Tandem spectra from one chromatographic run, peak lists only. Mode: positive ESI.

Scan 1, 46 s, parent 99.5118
1. 77.9972=30.0%
2. 87.0024=100.0%
3. 88.0074=44.3%
4. 88.0235=44.3%
5. 90.9456=35.0%
6. 96.0070=42.1%
7. 97.0097=49.3%
8. 98.0059=40.0%

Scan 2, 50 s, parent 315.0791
1. 100.0743=15.0%
2. 114.0883=15.6%
3. 124.0783=17.8%
4. 149.0573=35.9%
5. 150.0630=11.6%
6. 161.0224=14.4%
7. 161.0906=13.7%
8. 163.0799=19.1%
9. 168.1452=14.1%
10. 181.0538=15.0%
11. 182.0368=11.2%
12. 194.0103=10.0%
13. 206.0055=17.5%
14. 215.1439=9.1%
15. 281.1479=21.3%
16. 297.2418=13.1%
17. 315.0768=100.0%

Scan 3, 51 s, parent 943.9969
1. 96.0214=85.7%
2. 122.0846=68.8%
3. 255.1234=51.9%
4. 315.0807=40.3%
5. 332.1593=59.7%
6. 337.0466=35.1%
7. 360.2089=44.2%
8. 367.1351=92.2%
9. 371.0192=44.2%
10. 448.9351=49.3%
11. 470.1262=16.9%
12. 552.8427=63.6%
13. 555.2431=48.0%
14. 608.9962=48.0%
15. 645.1132=35.1%
16. 651.0698=55.8%
17. 651.7294=7.8%
18. 652.9378=46.7%
19. 714.9933=61.0%
20. 727.0518=24.7%
21. 728.0438=64.9%
22. 742.0786=41.6%
23. 743.4872=55.8%
24. 751.4332=26.0%
25. 787.9639=27.3%
26. 791.9644=40.3%
27. 792.3896=64.9%
28. 806.8536=72.7%
29. 846.0905=42.9%
30. 848.0171=62.3%
31. 849.9228=53.2%
32. 900.0541=55.8%
33. 928.0672=15.6%
34. 943.9849=100.0%

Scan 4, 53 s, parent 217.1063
1. 102.0628=23.1%
2. 127.1104=25.8%
3. 132.0982=25.3%
4. 153.0585=4.9%
5. 155.0681=36.8%
6. 156.0936=23.6%
7. 158.9705=14.3%
8. 171.1383=23.1%
9. 173.0786=23.1%
10. 174.0817=24.2%
11. 175.9411=37.9%
12. 181.0912=29.7%
13. 182.0823=18.7%
14. 183.1085=31.3%
15. 184.1052=24.7%
16. 190.1475=24.7%
17. 199.0909=24.7%
18. 217.1068=100.0%

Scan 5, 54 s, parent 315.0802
1. 92.0561=19.9%
2. 106.0372=13.6%
3. 149.0565=33.8%
4. 153.9107=5.0%
5. 166.9769=9.6%
6. 167.0462=15.6%
7. 183.0521=16.6%
8. 216.0049=10.6%
9. 231.0457=22.9%
10. 245.0107=15.9%
11. 253.0161=13.6%
12. 289.0695=16.9%
13. 295.1239=14.9%
14. 296.0707=14.2%
15. 313.1498=18.9%
16. 315.0766=100.0%

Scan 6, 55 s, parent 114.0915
1. 95.9805=13.1%
2. 114.0908=100.0%

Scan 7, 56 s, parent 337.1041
1. 122.0780=37.1%
2. 124.9635=57.3%
3. 131.0493=26.6%
4. 138.1267=32.9%
5. 209.0785=35.0%
6. 224.1055=28.0%
7. 232.0401=51.8%
8. 294.9431=36.4%
9. 295.2436=40.6%
10. 311.0323=29.4%
11. 337.1051=100.0%

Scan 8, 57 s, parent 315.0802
1. 95.0460=15.5%
2. 118.0893=19.7%
3. 125.9120=28.0%
4. 149.0604=24.6%
5. 150.0655=15.5%
6. 157.1062=18.6%
7. 167.0694=21.6%
8. 182.0458=27.7%
9. 183.1059=16.3%
10. 189.1675=16.3%
11. 205.0878=16.7%
12. 222.0271=16.3%
13. 234.9258=21.6%
14. 254.0893=21.2%
15. 256.0673=24.2%
16. 257.0417=17.0%
17. 263.0815=3.4%
18. 279.2280=20.1%
19. 280.2454=12.1%
20. 281.0414=13.6%
21. 289.0764=17.4%
22. 291.0944=15.5%
23. 312.1974=13.3%
24. 315.0820=100.0%

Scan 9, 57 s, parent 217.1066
1. 84.9580=25.8%
2. 95.0518=20.1%
3. 111.0430=31.4%
4. 144.0772=26.4%
5. 153.0881=45.3%
6. 173.0805=56.0%
7. 176.0150=34.6%
8. 180.9522=34.6%
9. 183.1006=47.2%
10. 184.1053=45.3%
11. 186.2126=52.8%
12. 201.1130=11.3%
13. 217.1059=100.0%

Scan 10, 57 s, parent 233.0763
1. 102.0528=25.7%
2. 108.0859=22.6%
3. 125.0946=21.7%
4. 135.1153=21.7%
5. 137.0587=18.7%
6. 138.0730=29.6%
7. 143.0863=24.4%
8. 155.0721=17.4%
9. 169.0874=21.7%
10. 174.0845=17.8%
11. 193.9328=13.9%
12. 215.1410=21.7%
13. 216.0225=25.2%
14. 217.1073=100.0%

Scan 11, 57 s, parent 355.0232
1. 83.9459=21.8%
2. 116.9816=19.4%
3. 150.9948=54.8%
4. 151.1145=33.1%
5. 160.0578=42.7%
6. 165.0099=38.7%
7. 172.0446=8.1%
8. 179.0904=38.7%
9. 181.0485=35.5%
10. 195.0945=36.3%
11. 197.0431=37.9%
12. 209.1532=59.7%
13. 228.1321=29.0%
14. 251.0059=35.5%
15. 266.0482=37.1%
16. 267.0502=37.1%
17. 279.0719=16.9%
18. 280.0058=14.5%
19. 293.0186=40.3%
20. 311.0312=100.0%
21. 311.0743=17.7%
22. 311.1304=41.1%
23. 312.0604=18.5%
24. 313.9455=37.9%
25. 337.0162=41.9%
26. 353.0311=33.1%
27. 355.0279=90.3%

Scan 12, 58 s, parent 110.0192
1. 87.0060=54.4%
2. 88.0158=13.4%
3. 96.0084=100.0%
4. 98.8629=39.3%
5. 99.8934=15.2%
6. 106.0331=65.2%

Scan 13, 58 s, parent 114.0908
1. 84.9562=9.2%
2. 87.0412=7.8%
3. 97.0625=4.6%
4. 104.0324=10.4%
5. 114.0917=100.0%

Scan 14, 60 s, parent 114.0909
1. 99.0230=10.2%
2. 114.0905=100.0%

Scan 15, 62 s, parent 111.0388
1. 87.0020=100.0%
2. 88.0269=59.7%
3. 89.0369=100.0%
4. 90.0132=83.3%
5. 96.0068=91.7%
6. 97.0232=23.6%

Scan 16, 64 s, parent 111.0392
1. 74.9720=55.8%
2. 87.0011=50.0%
3. 88.0847=11.7%
4. 96.0057=9.2%
5. 97.0271=40.8%
6. 98.8825=9.2%
7. 99.0118=100.0%
8. 111.0405=30.8%

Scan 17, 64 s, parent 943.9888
1. 179.0716=38.1%
2. 251.1316=41.7%
3. 269.0736=26.6%
4. 315.0909=34.5%
5. 332.1516=41.0%
6. 347.0241=32.4%
7. 362.9604=23.0%
8. 386.0364=56.1%
9. 390.9774=34.5%
10. 418.9813=26.6%
11. 447.9495=30.9%
12. 560.0026=29.5%
13. 578.8586=9.4%
14. 587.0470=7.9%
15. 624.9941=46.0%
16. 638.0829=41.0%
17. 690.7181=27.3%
18. 692.0197=32.4%
19. 814.9138=27.3%
20. 892.8748=24.5%
21. 921.9957=27.3%
22. 940.2667=16.6%
23. 943.9995=100.0%

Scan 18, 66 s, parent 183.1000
1. 97.9703=31.4%
2. 102.0888=29.5%
3. 106.9418=26.2%
4. 123.0465=31.9%
5. 125.0322=56.2%
6. 131.9803=28.1%
7. 137.0958=31.4%
8. 141.9594=83.8%
9. 147.9735=23.8%
10. 154.1401=29.1%
11. 156.1333=28.1%
12. 159.9700=86.7%
13. 160.9748=21.4%
14. 160.9996=31.4%
15. 177.9802=26.7%
16. 183.1002=100.0%

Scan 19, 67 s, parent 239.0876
1. 83.0829=30.8%
2. 94.1217=25.7%
3. 118.0892=25.3%
4. 139.0674=20.7%
5. 163.0726=38.0%
6. 163.1077=19.4%
7. 179.0743=14.3%
8. 195.1193=20.7%
9. 203.0882=24.5%
10. 213.0697=21.9%
11. 214.9309=19.8%
12. 229.0847=22.4%
13. 235.0414=23.2%
14. 239.0881=100.0%

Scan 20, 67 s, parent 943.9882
1. 90.9189=48.2%
2. 139.8986=4.3%
3. 233.9820=34.0%
4. 315.0748=28.4%
5. 354.7211=4.3%
6. 372.8745=46.1%
7. 389.8738=14.2%
8. 474.8792=27.0%
9. 513.8524=21.3%
10. 534.9332=26.2%
11. 544.9478=29.1%
12. 600.8938=34.7%
13. 655.1030=26.2%
14. 736.4512=50.3%
15. 791.9638=28.4%
16. 803.0515=22.0%
17. 815.9018=22.0%
18. 827.9730=29.1%
19. 856.9492=25.5%
20. 906.3026=28.4%
21. 943.9910=100.0%

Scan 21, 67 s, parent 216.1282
1. 93.0678=72.1%
2. 101.0610=92.6%
3. 111.0427=52.9%
4. 127.0745=54.4%
5. 129.0480=89.7%
6. 144.0747=57.4%
7. 151.0777=89.7%
8. 173.0760=69.1%
9. 181.0804=73.5%
10. 183.1118=100.0%
11. 187.0978=54.4%
12. 199.0628=86.8%
13. 199.0937=61.8%
14. 216.1275=75.0%

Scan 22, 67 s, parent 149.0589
1. 88.9526=16.7%
2. 89.9397=4.3%
3. 112.0063=15.8%
4. 123.1146=13.2%
5. 129.0406=32.1%
6. 149.0578=100.0%

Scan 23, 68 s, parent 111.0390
1. 97.0232=27.6%
2. 99.0071=100.0%

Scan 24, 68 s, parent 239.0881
1. 109.1030=50.4%
2. 118.0895=49.6%
3. 139.0721=43.0%
4. 163.0760=47.1%
5. 170.0969=30.6%
6. 181.0804=38.8%
7. 193.0781=47.1%
8. 193.1223=39.7%
9. 211.9366=38.8%
10. 220.0614=33.9%
11. 239.0881=100.0%

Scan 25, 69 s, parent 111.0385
1. 86.8798=42.7%
2. 87.0022=62.2%
3. 97.0300=93.9%
4. 98.0245=75.6%
5. 99.0130=13.4%
6. 100.0324=76.8%
7. 105.0201=67.1%
8. 111.0385=100.0%

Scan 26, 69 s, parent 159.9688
1. 88.0250=56.3%
2. 96.0856=38.6%
3. 97.9674=41.2%
4. 98.0422=67.2%
5. 113.9672=47.9%
6. 128.9435=66.4%
7. 135.9646=37.0%
8. 140.9917=30.2%
9. 141.0554=50.4%
10. 141.9620=90.8%
11. 142.9577=46.2%
12. 143.0695=34.4%
13. 143.1051=33.6%
14. 145.0906=29.4%
15. 149.0515=52.9%
16. 159.9726=100.0%

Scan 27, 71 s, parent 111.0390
1. 99.0110=100.0%
2. 108.8664=18.3%

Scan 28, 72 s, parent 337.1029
1. 91.8977=3.1%
2. 109.9247=4.6%
3. 120.0044=34.4%
4. 159.0882=27.2%
5. 172.0157=15.4%
6. 173.0523=23.6%
7. 197.0707=24.1%
8. 229.0966=27.2%
9. 229.8977=19.5%
10. 255.0945=13.8%
11. 272.0492=14.9%
12. 277.1784=27.7%
13. 292.9080=13.3%
14. 320.9189=20.0%
15. 335.2128=20.0%
16. 337.1044=100.0%

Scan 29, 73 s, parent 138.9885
1. 80.0487=58.8%
2. 84.9616=75.3%
3. 96.9625=100.0%
4. 102.9705=47.1%
5. 111.0112=48.3%
6. 120.0240=47.1%
7. 120.9799=85.9%
8. 122.0932=40.0%
9. 138.9923=61.2%

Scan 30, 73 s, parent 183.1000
1. 97.0624=8.8%
2. 97.9669=19.5%
3. 102.0888=21.1%
4. 113.9646=35.9%
5. 113.9697=41.4%
6. 114.9647=21.9%
7. 119.0807=18.7%
8. 131.9753=17.5%
9. 132.9759=12.0%
10. 140.0467=18.3%
11. 141.9570=72.1%
12. 148.9811=26.7%
13. 153.0584=13.9%
14. 155.1387=7.6%
15. 156.1084=14.3%
16. 156.1398=14.7%
17. 157.1434=20.7%
18. 158.9717=29.9%
19. 159.9681=100.0%
20. 160.9667=17.9%
21. 161.2064=15.5%
22. 162.0101=19.5%
23. 162.1898=13.5%
24. 165.0899=23.5%
25. 165.9968=22.3%
26. 177.9858=19.5%
27. 179.9825=16.7%
28. 183.1002=62.2%

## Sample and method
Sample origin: Homo sapiens
Instrument: maXis
Study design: Skin swabs from a single volunteer were collected at psoriasis lesions and at nearby healthy skin to compare skin metabolites. The design is a pilot observational comparison of lesional versus healthy skin, with blanks and empty swabs.
Sample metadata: method: C18 reverse phase, ESI positive, maXis; extract: ethanol-water (1:1); material: skin swab; clinical group: psoriasis
Title: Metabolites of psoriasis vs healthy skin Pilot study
